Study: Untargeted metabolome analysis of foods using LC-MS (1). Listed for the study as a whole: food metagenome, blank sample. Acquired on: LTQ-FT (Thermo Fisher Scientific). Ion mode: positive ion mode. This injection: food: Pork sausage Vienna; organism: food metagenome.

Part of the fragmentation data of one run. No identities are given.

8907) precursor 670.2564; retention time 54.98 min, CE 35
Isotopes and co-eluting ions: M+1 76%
462.2936 300
464.1954 101
620.4657 55
638.3065 999
652.3869 199

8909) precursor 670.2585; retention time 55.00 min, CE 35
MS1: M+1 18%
462.2414 275
464.4483 149
616.1221 46
620.2683 102
634.1884 50
638.3517 999
652.3598 142

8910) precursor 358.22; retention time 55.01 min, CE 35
322.1166 82
340.1857 999

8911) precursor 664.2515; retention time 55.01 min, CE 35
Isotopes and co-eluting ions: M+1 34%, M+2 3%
235.0840 116
308.1245 920
309.0856 657
310.1216 999
357.1508 276
358.0641 202
471.2521 116
472.1703 243
535.3889 202
536.1888 185
536.9322 335
630.1780 143
640.9606 180
648.2407 120

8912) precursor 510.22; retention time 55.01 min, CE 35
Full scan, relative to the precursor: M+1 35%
492.3315 999

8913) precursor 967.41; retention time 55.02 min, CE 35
492.3735 390
509.3478 209
653.0652 276
788.4363 120
790.6024 304
809.1398 94
823.8166 780
836.5871 91
904.4279 222
905.6938 999
931.3056 210
935.2596 315
950.1357 171
958.7209 313

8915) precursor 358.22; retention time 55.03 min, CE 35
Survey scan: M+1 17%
322.2103 96
340.2490 999

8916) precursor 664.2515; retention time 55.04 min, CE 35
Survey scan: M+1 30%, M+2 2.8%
195.0062 134
308.1280 951
309.1207 990
310.1725 999
341.2875 149
357.0438 354
358.1171 337
396.9551 126
470.1874 337
471.4041 279
472.2831 331
536.1255 221
537.0950 470
648.7142 331

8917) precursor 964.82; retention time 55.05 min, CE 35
593.4582 171
607.1955 129
657.5728 999
679.6343 202
768.9812 312
820.3301 154
863.1896 146
911.9430 517
932.0766 664
932.7123 330
940.1044 766
942.2747 365
945.8343 236
947.3831 146

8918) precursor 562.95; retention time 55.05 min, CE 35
382.9979 307
402.2213 272
407.2562 257
419.1341 254
447.2864 248
448.5129 274
449.3163 261
488.4390 281
518.2931 879
526.3901 472
527.3297 364
535.9401 248
545.0707 999
553.7781 839

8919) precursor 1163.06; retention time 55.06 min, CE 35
633.5133 135
697.3580 185
840.5105 70
977.6919 534
1061.2937 430
1086.6918 999
1111.9653 522

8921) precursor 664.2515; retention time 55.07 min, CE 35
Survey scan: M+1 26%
193.0770 115
308.1883 759
309.1359 619
310.1689 999
342.0455 164
356.9343 116
357.9608 193
472.0283 272
535.8983 100
536.9894 591
548.8334 97
611.6913 115
624.7518 95
648.4713 268

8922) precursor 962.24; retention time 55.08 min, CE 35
516.1619 506
708.3052 337
765.4001 450
797.5832 382
810.1987 822
854.4520 472
872.3454 657
874.6150 442
886.5344 999
906.5784 487
907.9675 357
930.3934 786
943.0678 450
946.6445 477

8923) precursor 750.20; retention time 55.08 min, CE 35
527.2723 132
604.9342 429
633.4659 156
652.5684 603
663.1057 831
665.2654 116
696.5123 172
705.4724 615
708.9330 156
714.5135 686
720.0829 218
732.4084 999
733.4464 653
741.6060 554

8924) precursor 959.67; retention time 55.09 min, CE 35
303.2790 187
363.1024 123
372.0754 369
423.4120 242
684.6921 231
705.2203 367
712.4695 156
713.9440 999
843.0311 520
873.8091 967
882.9083 247
936.9727 775
941.3474 266

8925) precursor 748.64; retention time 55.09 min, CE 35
281.3320 324
452.4455 238
550.2822 158
553.9888 549
587.9603 180
612.4020 133
642.2686 59
659.4980 114
661.1911 999
677.0318 59
698.9114 235
703.9567 551
719.9506 434
730.3361 633

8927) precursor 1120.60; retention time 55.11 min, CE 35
516.3660 141
558.3291 94
815.7180 389
933.8245 252
997.4688 253
1001.3650 340
1073.2217 178
1076.4456 208
1083.8870 999
1088.0886 224
1101.9856 79

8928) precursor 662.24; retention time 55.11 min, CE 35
193.0614 290
221.0744 120
291.0824 151
306.1484 214
357.3097 358
386.3333 119
441.2298 161
447.2180 95
516.5343 124
532.8687 453
587.4509 158
597.3467 138
630.4755 322
644.2059 999

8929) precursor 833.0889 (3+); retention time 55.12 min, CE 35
763.5079 78
954.1033 79
1879.6256 98
1886.6344 999
1888.3826 132
1893.7789 449
1903.6693 197
1914.2452 107
1939.5052 103
1945.7025 92
1947.9408 233
1948.7562 94
1956.2714 153
1969.1132 296

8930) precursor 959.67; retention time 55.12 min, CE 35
491.1777 565
561.4523 104
683.0041 105
699.5880 344
707.5489 284
765.5234 679
784.5682 999
854.5221 502
873.1789 493
888.6656 231
923.4186 443

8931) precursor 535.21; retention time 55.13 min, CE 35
162.8896 57
193.0632 454
274.2018 57
309.9958 65
339.3616 46
341.2869 288
357.1423 999
436.8994 43
499.2651 50
517.1735 275
518.2664 47

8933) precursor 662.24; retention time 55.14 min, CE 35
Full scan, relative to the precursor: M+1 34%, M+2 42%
193.1165 452
247.0505 141
306.0739 320
322.1444 191
339.0980 112
357.1148 999
437.0502 45
457.4364 115
460.4567 51
467.2855 79
533.0093 300
559.3797 71
643.6346 178
644.3630 614

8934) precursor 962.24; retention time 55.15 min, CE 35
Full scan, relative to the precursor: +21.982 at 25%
553.4428 178
564.4974 298
642.3966 198
657.3517 186
691.7171 360
811.3284 457
854.2612 397
886.1162 942
889.9290 231
918.5748 237
927.6417 508
943.4659 308
947.2556 999
953.4610 372

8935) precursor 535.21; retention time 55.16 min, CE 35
193.1041 771
327.1617 71
339.1962 67
341.1948 999
357.0597 891
419.4991 56
437.1306 57
457.2542 94
475.1153 67
489.0129 53
499.3651 158
516.6517 166
517.3210 67
519.0565 82

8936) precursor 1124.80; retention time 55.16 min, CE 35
318.7562 198
547.5596 88
868.1504 402
877.6912 450
883.3925 398
901.4144 259
902.5095 200
950.5674 149
992.0157 238
1094.4912 473
1097.6403 160
1106.2478 200
1107.1960 68
1112.7114 999

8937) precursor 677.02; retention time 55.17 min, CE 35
260.1987 222
329.1575 229
377.3541 219
456.7184 237
507.2751 235
545.3986 235
546.3773 693
590.0450 229
623.5546 415
638.5626 286
640.2806 211
641.2898 355
658.0886 999
659.4225 430

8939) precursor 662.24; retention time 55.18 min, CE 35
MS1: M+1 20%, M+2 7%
193.0344 227
247.3035 177
306.1797 504
309.0829 214
321.9869 169
357.1017 892
438.4766 295
444.0162 72
623.2397 96
624.0308 440
627.6786 231
630.3770 124
644.3524 999
647.0058 114

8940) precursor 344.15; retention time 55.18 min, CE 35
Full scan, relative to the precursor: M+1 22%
177.0327 59
207.0782 999
325.2968 74
326.2527 72

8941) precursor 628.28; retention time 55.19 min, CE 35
360.1556 48
402.1826 999
473.3444 540
491.4181 91
582.2963 82
610.3168 309

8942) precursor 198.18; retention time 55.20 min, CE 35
66.8849 119
69.0599 166
81.0027 113
93.0316 122
96.9948 470
100.0409 402
107.0885 149
110.9075 306
114.0551 256
120.9302 151
125.0611 118
152.1612 124
169.9254 107
180.0411 999
